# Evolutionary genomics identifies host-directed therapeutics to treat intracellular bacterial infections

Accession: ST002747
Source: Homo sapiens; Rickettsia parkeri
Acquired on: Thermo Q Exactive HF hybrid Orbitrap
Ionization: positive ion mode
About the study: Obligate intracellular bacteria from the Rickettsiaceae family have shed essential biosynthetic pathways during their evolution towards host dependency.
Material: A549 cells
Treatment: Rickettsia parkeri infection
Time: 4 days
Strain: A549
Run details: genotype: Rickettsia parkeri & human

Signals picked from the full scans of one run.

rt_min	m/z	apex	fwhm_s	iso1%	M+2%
3.39	214.1009	4.6e5	4	-	-
3.39	77.0390	2.8e5	7	-	-
3.40	220.1305	3.1e5	11	-	-
3.41	247.0745	1.3e6	16	12	7
3.41	101.1073	4.4e5	31	-	-
3.41	423.2883	3.4e5	17	-	-
3.42	61.0398	1.1e6	12	-	-
3.42	77.0390	2.9e5	2	-	-
3.43	194.1539	2.6e6	338	-	-
3.43	116.0706	1.4e6	29	-	-
3.43	199.1884	7.9e5	297	7	-
3.43	231.1701	7.3e5	10	-	-
3.43	95.0604	4.5e5	15	-	-
3.43	152.0705	3.0e5	23	-	-
3.44	100.0757	2.7e6	2	-	-
3.44	139.0192	2.6e5	7	-	-
3.47	100.0757	2.5e6	5	-	-
3.47	202.1225	2.4e5	81	-	-
3.49	93.0447	9.3e5	14	-	-
3.50	83.0604	1.6e6	4	-	-
3.50	80.0495	1.5e6	16	-	-
3.50	140.0472	1.0e6	14	10	-
3.50	300.2894	7.0e5	31	-	-
3.50	275.0223	3.0e5	12	-	-
3.50	237.1232	2.8e6	9	17	-
3.50	121.0396	2.6e6	8	8	-
3.50	229.0116	4.6e5	19	-	-
3.50	118.0862	3.7e5	66	-	-
3.50	198.1764	3.1e5	143	-	-
3.50	196.1611	2.9e5	7	-	-
3.50	280.0014	2.3e5	7	-	-
3.52	120.0807	3.7e5	9	-	-
3.52	139.0544	1.5e6	9	-	-
3.53	139.0600	3.8e5	12	-	-
3.53	331.9148	3.2e5	21	-	-
3.53	113.1154	3.2e5	39	-	-
3.54	135.1015	8.9e5	112	9	-
3.54	139.0797	4.0e5	14	-	-
3.54	139.0380	2.3e5	10	-	-
3.54	77.0390	2.9e5	4	-	-
3.55	80.0495	1.4e6	2	-	-
3.55	84.0808	1.0e6	15	-	-
3.57	118.1225	9.7e5	2	-	-
3.59	214.0799	4.3e5	8	-	-
3.61	114.0913	1.2e6	11	-	-
3.61	170.0811	2.2e6	28	10	-
3.61	162.0760	1.1e6	90	-	-
3.61	250.1283	6.9e5	19	-	-
3.61	537.5352	3.5e5	47	44	-
3.61	204.0864	3.5e5	16	-	-
3.61	680.4798	2.6e5	37	-	-
3.62	84.0808	1.1e6	5	-	-
3.62	139.0539	1.0e6	2	-	-
3.62	153.1386	3.5e5	13	-	-
3.65	100.0757	2.4e6	11	-	-
3.65	83.0604	1.5e6	6	-	-
3.65	80.0495	1.5e6	16	-	-
3.66	130.1590	1.3e6	18	-	-
3.66	208.1541	2.3e5	26	-	-
3.67	77.0390	2.5e5	7	-	-
3.69	84.0808	1.0e6	7	-	-
3.69	196.1611	2.6e5	7	-	-
3.70	114.0913	1.3e6	9	-	-
3.70	144.0654	5.2e5	15	-	-
3.70	83.0604	1.3e6	2	-	-
3.71	116.0706	1.1e6	4	-	-
3.71	228.1957	4.6e5	106	-	-
3.72	565.5662	2.3e5	68	-	-
3.72	83.0604	1.4e6	4	-	-
3.75	116.0706	1.1e6	4	-	-
3.75	338.3415	9.1e5	57	-	-
3.77	141.9585	2.4e6	4	-	-
3.77	86.0964	1.4e6	17	-	-
3.77	235.0547	3.8e5	14	-	-
3.78	123.0916	4.1e5	14	-	-
3.78	137.0457	2.4e5	38	-	-
3.80	77.0390	2.7e5	4	-	-
3.82	84.0808	1.1e6	3	-	-
3.83	255.0061	2.0e6	19	-	-
3.83	114.0913	1.1e6	3	-	-
3.83	213.9791	1.0e6	20	-	-
3.83	154.9902	1.0e6	26	-	-
3.83	88.0757	7.8e5	128	-	-
3.83	158.0811	4.3e5	13	-	-
3.83	204.0978	3.7e5	15	11	-
3.84	100.0757	2.5e6	7	-	-
3.84	124.0393	2.0e6	14	-	-
3.84	116.0706	1.3e6	7	-	-
3.84	257.0064	5.3e5	22	10	43
3.84	146.1539	3.6e5	9	-	-
3.85	84.0808	1.0e6	2	-	-
3.85	102.0913	2.4e5	131	-	-
3.85	83.0604	1.5e6	5	-	-
3.87	214.0990	4.7e5	17	-	-
3.87	110.0200	1.1e6	17	-	-
3.87	197.1000	2.7e5	8	-	-
3.88	77.0391	3.0e5	19	-	-
3.89	136.0757	2.4e5	12	-	-
3.90	196.0968	2.6e6	9	-	-
3.90	100.0757	2.4e6	6	-	-
3.90	88.0757	7.4e5	4	-	-
3.91	102.1278	2.8e6	4	-	-
3.91	60.0446	1.1e6	51	-	-
3.93	83.0604	1.3e6	6	-	-
3.93	114.0914	1.2e6	7	-	-
3.93	232.2099	3.9e5	26	16	-
3.94	196.1800	2.4e5	17	-	-
3.96	214.1014	5.1e5	8	-	-
3.97	80.0495	1.4e6	9	9	-
3.98	122.0964	1.2e6	4	-	-
4.00	122.0964	1.6e6	2	-	-
4.01	402.2121	6.5e5	9	-	-
4.02	141.9586	2.4e6	10	-	-
4.02	80.0495	1.5e6	4	-	-
4.02	114.0913	1.2e6	12	-	-
4.03	100.0757	2.4e6	2	-	-
4.03	84.0808	1.0e6	6	-	-
4.04	237.1233	2.9e5	10	-	-
4.05	70.0652	4.0e5	36	-	-
4.06	141.9586	2.4e6	2	-	-
4.07	83.0604	1.3e6	5	-	-
4.08	100.0757	2.6e6	3	-	-
4.09	162.0583	1.2e6	29	-	-
4.09	84.0808	1.1e6	3	-	-
4.09	116.0706	1.1e6	4	-	-
4.09	206.0671	2.6e5	36	-	-
4.11	100.0757	2.6e6	6	-	-
4.11	105.0699	2.0e6	3	-	-
4.12	205.0641	2.3e6	38	-	-
4.12	100.1120	6.5e5	41	-	-
4.12	211.1328	5.8e5	177	-	-
4.13	83.0603	1.4e6	3	-	-
4.13	198.0872	8.3e5	13	12	-
4.13	88.0757	7.9e5	45	6	-
4.13	218.1581	3.1e5	11	-	-
4.14	141.9585	2.7e6	4	-	-
4.14	214.0799	4.7e5	17	-	-
4.16	84.0808	1.2e6	5	-	-
4.16	141.9585	2.9e6	2	-	-
4.16	122.0964	2.7e6	16	9	-
4.17	105.0699	2.7e6	4	10	-
4.19	105.0699	2.7e6	5	-	-
4.21	77.0390	3.2e5	15	-	-
4.23	116.0818	3.6e5	117	-	-
4.25	114.0913	1.0e6	2	-	-
4.25	100.0757	2.5e6	6	-	-
4.25	60.0445	1.0e6	15	-	-
4.27	86.0600	2.9e5	21	-	-
4.31	146.0269	2.5e6	12	-	-
4.31	114.0913	1.1e6	4	-	-
4.32	83.0603	1.3e6	7	-	-
4.32	113.9637	7.5e5	20	-	-
4.33	100.0756	2.5e6	6	-	-
4.34	84.0808	1.2e6	3	-	-
4.34	110.0200	1.1e6	20	-	-
4.34	139.0501	3.9e5	2	-	-
4.35	196.0966	3.6e5	7	-	-
4.35	196.1801	2.4e5	12	-	-
4.37	98.5120	6.7e5	39	-	-
4.37	214.1014	5.7e5	21	-	-
4.37	74.1079	2.7e5	3	-	-
4.38	146.0269	2.4e6	13	-	-
4.38	74.0940	4.9e5	6	-	-
4.39	214.0990	4.8e5	7	-	-
4.39	140.9958	3.4e5	9	-	-
4.39	214.1051	2.4e5	27	-	-
4.40	83.0603	1.4e6	5	-	-
4.40	84.0808	1.3e6	4	-	-
4.41	216.9056	9.1e5	15	-	-
4.41	152.0705	7.1e5	14	-	-
4.41	259.9301	3.6e5	10	-	-
4.41	257.9321	3.0e5	15	-	-
4.42	218.9034	8.1e5	15	-	-
4.42	77.0390	3.2e5	3	-	-
4.43	104.1069	2.8e5	8	-	-
4.43	137.0650	2.4e5	17	-	-
4.49	758.5686	2.6e5	6	-	-
4.51	60.0445	1.1e6	10	5	-
4.52	83.0604	1.6e6	7	-	-
4.52	97.0760	1.1e6	5	-	-
4.52	760.5844	8.2e5	7	45	15
4.52	196.1590	2.8e5	37	-	-
4.52	141.0658	2.3e5	101	-	-
4.52	100.0757	2.3e6	6	-	-
4.52	732.5536	1.1e6	5	48	-
4.52	118.0862	4.5e5	12	-	-
4.52	200.9957	2.8e5	47	-	-
4.53	110.0200	1.4e6	13	-	-
4.55	139.9878	1.0e6	73	-	-
4.55	84.0808	1.9e6	9	-	-
4.55	74.0846	3.7e5	9	-	-
4.55	355.0634	2.8e5	5	-	-
4.57	734.5670	3.0e5	6	63	-
4.57	148.0426	2.9e5	13	-	-
4.58	113.9637	1.0e6	16	-	-
4.58	214.1010	4.3e5	5	-	-
4.58	77.0390	3.3e5	10	-	-
4.59	343.2954	1.4e6	10	20	-
4.59	217.1545	1.2e6	4	8	-
4.59	114.0913	1.2e6	18	10	-
4.59	233.0590	8.8e5	13	-	-
4.59	706.5379	4.4e5	4	48	-
4.59	333.1478	2.8e5	11	-	-
4.59	330.9156	2.5e5	17	-	-
4.59	196.1801	2.4e5	10	-	-
4.60	83.0604	1.6e6	5	-	-
4.60	132.1019	1.3e6	19	-	-
4.61	214.1017	4.6e5	2	-	-
4.61	77.0390	3.2e5	3	-	-
4.63	100.1120	1.7e6	2	-	-
4.63	130.1590	1.0e6	50	-	-
4.63	221.0954	5.7e5	5	-	-
4.64	118.1226	2.8e6	2	-	-
4.64	132.1019	1.4e6	5	7	-
4.65	140.9958	4.3e5	27	-	-
4.66	143.1178	2.7e5	29	-	-
4.66	300.2896	2.4e5	4	-	-
4.66	214.0799	5.0e5	14	-	-
4.67	214.0772	5.2e5	113	-	-
4.67	77.0390	3.2e5	4	-	-
4.67	196.1611	2.3e5	5	-	-
4.68	214.0738	2.4e5	17	-	-
4.68	72.0808	5.2e5	50	-	-
4.68	189.0733	2.8e5	19	-	-
4.68	302.2072	2.8e5	7	-	-
4.69	196.1800	2.7e5	7	-	-
4.70	328.9150	6.4e5	17	-	-
4.70	181.9881	1.4e6	55	-	-
4.70	213.9828	3.1e5	16	-	-
4.70	199.9751	2.9e5	19	-	-
4.70	77.0389	2.7e5	2	-	-
4.70	199.1806	2.7e5	178	-	-
4.71	83.0604	2.4e6	4	-	-
4.71	105.0699	1.2e6	4	-	-
4.71	192.1594	1.1e6	10	14	-
4.71	80.0495	1.1e6	3	-	-
4.71	101.1154	6.0e5	8	-	-
4.71	224.0116	5.7e5	39	-	-
4.71	274.2739	4.7e5	8	20	-
4.71	114.1277	3.2e5	41	-	-
4.71	110.0713	2.4e5	11	-	-
4.72	110.0200	1.8e6	10	-	-
4.73	114.0913	1.4e6	7	-	-
4.73	232.2099	3.8e5	5	-	-
4.74	83.0604	2.2e6	2	-	-
4.74	236.1504	1.2e6	6	11	-
4.74	116.0818	3.1e5	12	-	-
4.74	83.0855	2.8e5	7	-	-
4.75	214.1010	4.6e5	9	-	-
4.75	137.0357	2.7e5	9	-	-
4.76	77.0390	4.0e5	4	-	-
4.77	114.0913	1.4e6	4	-	-
4.77	339.1774	5.5e5	7	16	-
4.77	222.9899	4.2e5	23	-	-
4.78	60.0446	1.3e6	23	-	-
4.78	80.0495	1.1e6	4	-	-
4.78	97.0760	1.1e6	15	-	-
4.78	166.0861	4.9e5	11	-	-
4.78	316.2229	3.4e5	7	-	-
4.78	106.0863	3.1e5	39	-	-
4.78	399.2599	2.6e5	7	-	-
4.79	100.0757	2.3e6	7	-	-
4.79	110.0200	1.8e6	6	-	-
4.79	277.9968	4.7e5	18	-	-
4.79	83.0603	2.9e6	4	-	-
4.79	88.0757	8.9e5	26	-	-
4.79	114.0610	2.4e5	4	-	-
4.81	214.1012	5.4e5	6	-	-
4.81	77.0390	3.9e5	3	-	-
4.81	137.0407	6.2e5	3	-	-
4.82	115.0695	1.5e6	4	-	-
4.82	114.1277	3.9e5	6	-	-
4.83	104.0705	2.6e6	2	-	-
4.83	114.0912	1.2e6	2	-	-
4.83	80.0494	9.6e5	3	-	-
4.83	113.1154	5.5e5	77	-	-
4.83	137.0556	3.2e5	5	-	-
4.83	354.9316	2.5e5	5	-	-
4.84	203.0483	1.7e6	12	-	-
4.84	114.0679	5.3e5	2	-	-
4.85	100.0756	2.3e6	3	-	-
4.85	160.0311	3.2e5	19	-	-
4.85	114.0701	3.1e5	7	-	-
4.86	172.1192	3.5e5	6	-	-
4.86	137.0157	3.3e5	19	-	-
4.86	89.5068	2.7e5	17	-	-
4.86	92.0369	2.5e5	154	-	-
4.86	214.0312	2.4e5	12	-	-
4.86	98.5120	1.1e6	28	-	-
4.88	80.0495	9.8e5	14	-	-
4.88	115.0632	4.8e5	11	-	-
4.88	136.0482	2.4e5	7	-	-
4.88	83.0604	2.8e6	4	-	-
4.88	300.1916	2.0e6	4	13	-
4.88	250.1046	1.8e6	11	-	-
4.88	318.3001	7.8e5	12	21	-
4.88	116.1433	7.2e5	52	-	-
4.88	230.1438	7.0e5	7	-	-
4.88	118.0821	3.3e5	11	-	-
4.88	233.1626	2.7e5	7	-	-
4.89	227.1248	5.8e5	8	-	-
4.90	689.5585	3.0e5	11	-	-
4.90	214.1017	5.8e5	5	-	-
4.90	77.0390	3.8e5	2	-	-
4.90	214.1051	3.0e5	5	-	-
4.91	60.0809	5.2e5	8	-	-
4.91	315.2640	4.6e5	5	-	-
4.91	95.0491	3.4e5	40	-	-
4.91	114.0614	2.7e5	6	-	-
4.92	116.0706	1.8e6	15	5	-
4.92	253.1233	1.2e6	10	10	-
4.92	114.0913	1.2e6	29	-	-
4.92	270.1194	5.0e5	12	-	-
4.92	701.5591	4.8e5	7	41	-
4.92	216.1129	3.7e5	4	-	-
4.92	135.0845	3.2e5	11	-	-
4.92	149.0233	3.2e5	102	-	-
4.92	371.3265	3.0e5	4	-	-
4.93	236.9704	7.9e5	19	-	-
4.93	60.0574	2.8e5	5	-	-
4.93	214.0773	6.8e5	10	-	-
4.93	216.0946	4.8e5	41	-	-
4.93	233.1118	4.8e5	27	-	-
4.93	77.0390	4.3e5	2	-	-
4.93	85.0841	2.9e5	14	-	-
4.93	95.0855	2.9e5	58	-	-
4.94	105.0740	3.0e5	10	-	-
4.95	273.0841	1.5e6	17	-	-
4.95	295.0662	1.4e6	8	11	-
4.95	325.1617	1.2e6	4	14	-
4.95	247.1651	1.1e6	5	14	-
4.95	88.1121	1.0e6	105	-	-
4.95	119.0352	2.7e5	9	-	-
4.96	138.0428	1.8e6	18	-	-
4.96	433.2444	1.4e6	8	25	-
4.96	175.0016	1.3e6	18	-	-
4.96	132.1019	9.8e5	5	-	-
4.96	260.1855	8.7e5	9	17	-
4.96	240.1091	8.1e5	7	11	-
4.96	675.5434	6.3e5	7	42	-
4.96	268.1175	6.2e5	11	-	-
4.96	200.1028	5.7e5	15	-	-
4.96	288.1914	4.0e5	3	-	-
4.96	345.0014	3.3e5	20	-	-
4.96	214.1053	2.3e5	4	-	-
4.97	182.1036	1.7e6	19	-	-
4.97	269.1008	1.1e6	17	-	-
4.97	67.0260	6.6e5	17	-	-
4.97	458.0616	3.9e5	12	33	-
4.97	183.0763	3.3e5	14	-	-
4.97	268.1257	2.8e5	8	-	-
4.97	195.0989	2.7e5	8	-	-
4.97	102.0662	2.4e5	7	-	-
4.98	110.0200	2.0e6	34	-	-
4.98	77.0390	3.3e5	4	-	-
4.98	196.1591	2.6e5	14	-	-
4.99	61.0398	1.2e6	30	-	-
4.99	405.1462	9.8e5	12	-	-
4.99	312.1108	2.7e5	21	-	-
4.99	67.0248	1.0e6	17	-	-
4.99	368.0285	1.0e6	17	18	24
4.99	363.0496	7.2e5	6	17	-
4.99	480.3446	6.8e5	10	-	-
4.99	316.2844	3.5e5	12	-	-
4.99	99.0917	3.3e5	13	-	-
4.99	111.0553	3.0e5	41	-	-
5.00	116.0818	3.2e5	20	-	-
5.00	357.9999	2.6e5	8	-	-
5.01	83.0604	2.5e6	6	-	-
5.01	314.2072	8.4e5	7	21	-
5.01	215.1753	2.7e5	8	-	-
5.02	86.0964	2.3e6	5	-	-
5.02	134.1175	1.1e6	5	-	-
5.02	125.1073	5.0e5	27	-	-
5.02	73.0761	3.3e5	11	-	-
5.02	60.0576	2.9e5	11	-	-
5.02	267.1339	2.6e5	4	-	-
5.02	214.1003	4.9e5	5	-	-
5.02	210.0583	3.0e5	41	-	-
5.03	214.0775	5.6e5	6	-	-
5.04	60.0445	1.2e6	8	-	-
5.04	343.2953	1.3e6	3	23	-
5.04	60.0639	7.3e5	40	-	-
5.05	83.0604	2.4e6	6	-	-
5.05	196.1802	2.4e5	4	-	-
5.06	100.0756	2.5e6	18	-	-
5.06	214.1016	5.2e5	4	-	-
5.07	104.0837	1.0e6	10	-	-
5.07	258.1083	3.7e5	6	-	-
5.07	187.1076	3.2e5	4	-	-
5.08	86.0964	2.5e6	6	-	-
5.08	204.0978	5.0e5	26	-	-
5.08	103.8082	5.8e5	2	-	-
5.09	265.1215	3.7e5	2	-	-
5.09	219.1743	2.6e5	7	-	-
5.10	80.0495	8.0e5	50	-	-
5.10	318.8862	2.6e5	3	-	-
5.11	103.8090	1.6e6	2	-	-
5.11	199.9753	3.6e5	3	-	-
5.12	182.9801	3.7e5	4	-	-
